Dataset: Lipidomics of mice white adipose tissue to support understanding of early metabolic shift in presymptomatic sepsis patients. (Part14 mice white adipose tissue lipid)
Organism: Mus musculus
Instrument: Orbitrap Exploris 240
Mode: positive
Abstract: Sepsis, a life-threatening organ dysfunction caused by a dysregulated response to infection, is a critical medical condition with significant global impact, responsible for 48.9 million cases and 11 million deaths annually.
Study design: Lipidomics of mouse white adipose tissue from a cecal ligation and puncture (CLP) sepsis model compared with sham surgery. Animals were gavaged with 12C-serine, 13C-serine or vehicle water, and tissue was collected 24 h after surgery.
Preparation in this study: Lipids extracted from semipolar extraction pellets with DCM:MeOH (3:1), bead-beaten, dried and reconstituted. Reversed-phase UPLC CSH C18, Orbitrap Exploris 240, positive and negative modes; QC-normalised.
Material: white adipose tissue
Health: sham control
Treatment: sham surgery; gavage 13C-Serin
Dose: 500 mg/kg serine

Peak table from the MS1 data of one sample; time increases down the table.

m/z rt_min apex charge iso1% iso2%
908.654 15.79 4.1e5 - - -
845.848 15.80 4.6e5 - - -
934.673 15.81 5.7e5 - - -
884.768 15.83 1.1e6 1 66 -
943.698 15.83 8.7e5 1 77 -
1276.352 15.84 2.4e6 1 105 -
1333.417 15.84 9.4e5 1 112 100
972.803 15.85 1.1e6 - - -
217.692 15.85 5.2e5 - - -
203.086 15.87 2.5e6 - - -
910.786 15.87 1.4e6 1 84 -
599.504 15.87 9.4e5 - - -
959.684 15.87 8.1e5 1 75 -
868.741 15.87 7.3e5 - - -
227.450 15.87 6.9e5 - - -
224.446 15.87 6.5e5 - - -
224.440 15.87 6.0e5 - - -
570.458 15.87 5.7e5 - - -
438.379 15.87 5.3e5 - - -
980.867 15.88 3.2e6 1 78 24
966.849 15.88 3.0e6 1 79 31
897.866 15.88 2.5e6 - - -
937.796 15.88 2.0e6 - - -
969.716 15.88 1.9e6 1 47 -
897.624 15.88 1.5e6 - - -
224.196 15.88 1.2e6 - - -
897.923 15.88 1.2e6 - - -
1176.316 15.88 6.7e5 2 158 -
986.700 15.88 6.4e5 - - -
683.601 15.89 1.9e6 1 49 -
987.704 15.89 7.0e5 - - -
780.708 15.89 4.6e5 - - -
1435.524 15.90 9.4e5 1 87 49
361.366 15.90 4.6e5 - - -
806.723 15.91 2.6e6 1 62 -
742.675 15.91 2.0e6 1 56 -
976.833 15.91 1.5e6 1 71 -
1378.456 15.91 1.5e6 1 117 -
962.817 15.91 7.9e5 1 81 -
888.801 15.92 3.2e6 1 62 18
